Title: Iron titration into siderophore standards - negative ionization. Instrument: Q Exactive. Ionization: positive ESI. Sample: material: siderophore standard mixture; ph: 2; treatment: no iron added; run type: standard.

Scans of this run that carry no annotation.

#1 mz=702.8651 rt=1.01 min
430.9153	3.9;
362.9268	14.2;
294.9391	4.1;
226.9516	100.0;
158.9642	56.6;
90.9772	50.4

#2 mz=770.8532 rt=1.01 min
430.9141	5.8;
362.9284	12.6;
226.9517	100.0;
158.9642	57.7;
90.9773	46.6

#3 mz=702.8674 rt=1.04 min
613.2114	2.2;
430.9132	2.4;
362.9264	14.7;
227.8597	2.1;
226.9517	100.0;
216.1465	2.2;
158.9642	52.8;
90.9772	45.4;
77.8999	4.8;
77.8952	3.1

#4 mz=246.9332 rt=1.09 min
246.9324	5.5;
228.9292	2.0;
215.0891	5.4;
193.9704	2.9;
192.9631	3.3;
187.0017	12.6;
186.9278	28.4;
174.9520	2.9;
168.9910	13.7;
168.9172	36.4;
159.0071	6.3;
153.8939	2.6;
150.9513	3.4;
124.0871	9.6;
101.0036	100.0;
90.9771	2.2

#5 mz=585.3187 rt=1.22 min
585.3187	100.0;
583.2502	3.5;
568.2899	4.6;
467.2080	12.0;
439.2126	5.6;
385.2016	14.9;
368.1786	7.9;
367.1923	3.7;
292.9743	3.6;
77.9050	4.0;
77.9013	7.3;
77.8971	5.2

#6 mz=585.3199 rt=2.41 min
585.3188	100.0;
467.2076	12.1;
460.2998	3.8;
439.2100	5.4;
425.1962	4.0;
385.2022	4.1;
368.1765	7.9;
311.2875	8.8;
311.2527	12.7;
311.2025	8.1;
264.7319	3.6;
168.0724	3.2

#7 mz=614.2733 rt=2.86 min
614.2723	100.0;
414.1558	10.5;
399.7713	6.1;
311.1835	16.1;
311.1429	15.5;
311.0977	5.4;
297.2529	7.0;
239.0489	6.7;
214.2233	5.5

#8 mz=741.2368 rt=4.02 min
741.2386	100.0;
723.2322	5.0;
713.2383	8.7;
569.1544	41.7;
551.1441	4.6;
541.1562	13.4;
512.1288	12.6;
455.1115	9.5;
427.1122	4.5;
398.0868	35.7;
397.0675	9.6;
391.0844	4.4;
370.0935	21.8;
340.0464	4.5;
310.0594	6.3;
281.0321	4.7;
278.0591	12.0;
268.0385	7.4;
256.0384	6.7;
254.0243	5.9;
252.0426	5.8;
243.0186	5.4;
240.0433	9.3;
238.0285	10.8;
226.0273	5.8;
225.0311	4.8;
224.9965	6.6;
224.0121	6.4;
201.0324	21.5;
199.0165	22.1;
185.0009	7.3;
183.0222	11.7;
182.0145	4.5;
157.9899	5.8;
131.9747	8.1;
112.0763	9.7

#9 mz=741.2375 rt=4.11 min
741.2364	100.0;
728.5127	6.8;
713.2390	11.2;
569.1548	42.9;
541.1543	9.9;
512.1309	10.2;
455.1093	17.6;
398.0901	34.2;
397.0697	11.5;
370.0915	26.9;
283.0512	5.3;
280.0740	7.8;
278.0594	6.6;
268.0357	8.7;
254.0252	5.7;
240.0433	13.8;
239.0120	5.9;
238.0284	8.9;
228.0447	5.3;
224.9961	6.6;
211.0160	7.6;
201.0329	25.9;
199.0163	23.3;
184.0052	6.4;
183.0217	9.9;
181.0064	5.6;
130.0468	4.7;
112.0763	11.0

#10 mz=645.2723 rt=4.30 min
645.2729	100.0;
311.1058	8.9;
311.0774	15.7;
311.0471	14.6;
240.9730	7.2;
163.1403	7.1;
110.9823	6.4;
109.0726	6.8

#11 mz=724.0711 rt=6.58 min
655.5418	4.1;
501.0238	13.4;
487.2201	6.5;
413.9907	15.2;
371.7905	3.7;
367.9860	7.6;
365.0056	29.8;
337.0122	10.2;
326.9554	4.2;
318.9992	4.3;
311.1053	5.1;
311.0773	10.0;
311.0356	12.1;
295.9853	17.0;
249.9807	7.5;
224.0553	100.0;
194.0814	9.4;
178.0503	14.9;
175.1873	3.9;
150.0549	6.2;
141.1020	4.0;
137.0232	34.3

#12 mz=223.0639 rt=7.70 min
223.0636	65.6;
210.9913	10.0;
209.0117	26.6;
181.9886	5.0;
176.9804	4.3;
158.9722	33.5;
153.9928	4.3;
149.0233	10.8;
140.9617	100.0;
139.9639	3.1;
130.9773	3.7;
117.9462	6.1;
112.9671	68.0;
99.9353	7.8;
96.9724	25.3

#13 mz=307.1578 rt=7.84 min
307.1575	30.3;
283.0846	7.3;
267.0899	4.4;
257.0324	29.2;
255.0538	18.1;
252.0172	4.0;
248.9911	8.3;
247.0125	8.2;
241.0381	8.9;
239.0584	11.1;
232.9959	6.7;
230.9816	20.8;
229.0015	100.0;
225.0426	7.3;
214.9858	45.2;
213.0067	13.3;
212.9710	3.4;
210.9930	3.3;
198.9908	4.8;
197.0123	5.6;
191.9934	2.4;
189.2363	3.0;
176.0547	2.2;
168.0827	2.6

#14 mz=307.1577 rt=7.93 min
307.1572	27.4;
303.1208	2.0;
283.0845	3.4;
275.0431	2.7;
267.0889	4.8;
257.0324	30.2;
255.0534	15.9;
248.9911	6.9;
247.0123	8.8;
241.0382	8.3;
239.0584	11.6;
238.0019	2.3;
232.9963	7.0;
230.9803	22.4;
229.0016	100.0;
225.0426	8.2;
214.9858	49.0;
213.0065	14.4;
210.9908	4.5;
198.9907	3.6;
197.0119	7.5

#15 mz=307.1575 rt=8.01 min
307.1579	26.9;
283.0855	7.1;
280.0473	2.2;
275.0444	2.3;
267.0893	4.8;
257.0328	27.6;
257.0081	3.2;
255.0533	13.4;
252.0173	3.4;
248.9913	7.3;
247.0121	9.4;
241.0385	7.8;
239.0584	10.2;
232.9962	5.5;
230.9808	22.3;
229.0017	100.0;
225.0430	3.2;
214.9859	48.0;
213.0066	12.7;
210.9904	3.9;
198.9909	5.5;
197.0122	5.0

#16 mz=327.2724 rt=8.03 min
327.2733	47.8;
311.0352	3.9;
311.0012	3.7;
309.2618	5.1;
118.0322	8.0;
109.1018	2.1;
97.1021	5.0;
95.0863	3.7;
95.0164	100.0;
83.0863	2.9;
81.0707	4.0;
77.0060	58.2

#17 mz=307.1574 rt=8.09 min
307.1576	32.3;
283.0848	6.9;
267.0901	6.4;
257.0331	28.4;
255.0538	17.0;
252.0180	3.3;
248.9920	4.9;
247.0110	9.5;
241.0378	8.7;
239.0587	11.2;
232.9964	8.3;
230.9811	17.6;
229.0017	100.0;
225.0431	4.9;
214.9858	40.7;
213.0072	12.8;
210.9905	4.0;
198.9905	4.6;
197.0119	4.7;
149.0237	3.3

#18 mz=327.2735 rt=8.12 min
311.1404	5.6;
311.1001	4.8;
311.0444	2.1;
309.2622	6.6;
249.2581	2.3;
118.0323	10.8;
111.1169	2.2;
97.1020	4.0;
96.9961	2.0;
95.0863	4.4;
95.0165	100.0;
83.0860	3.3;
81.0707	5.0;
77.0060	60.3

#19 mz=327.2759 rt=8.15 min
327.2748	28.4;
311.1680	2.6;
311.1393	3.8;
311.1008	4.9;
309.2606	5.3;
249.2587	2.8;
118.0318	8.8;
109.1018	2.0;
109.0322	2.0;
97.1016	4.7;
96.9959	2.5;
95.0861	3.0;
95.0165	100.0;
83.0861	4.0;
81.0705	4.7;
77.0060	55.3

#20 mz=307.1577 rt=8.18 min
307.1581	26.9;
283.0844	6.7;
275.0444	2.8;
267.0899	4.9;
264.0534	2.0;
257.0329	29.4;
255.0543	15.4;
252.0183	3.1;
248.9911	5.6;
247.0120	9.5;
241.0375	9.3;
239.0588	8.9;
239.0220	2.5;
232.9969	6.1;
230.9809	22.5;
229.0017	100.0;
225.0429	6.0;
214.9859	39.0;
213.0068	12.6;
212.9684	2.5;
210.9911	4.0;
198.9911	6.4;
197.0121	5.1;
196.9755	2.3

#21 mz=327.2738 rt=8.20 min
327.2716	36.5;
311.0411	3.5;
311.0018	4.1;
309.2616	5.2;
249.2573	2.9;
118.0322	8.6;
109.0317	2.8;
97.1017	3.6;
95.0860	5.2;
95.0165	100.0;
83.0862	2.9;
81.0706	2.7;
77.0060	59.4

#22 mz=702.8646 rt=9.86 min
546.4377	4.2;
430.9118	4.8;
362.9237	14.8;
226.9516	100.0;
226.9294	5.5;
158.9642	66.1;
114.1089	2.9;
102.9227	3.4;
90.9771	48.4
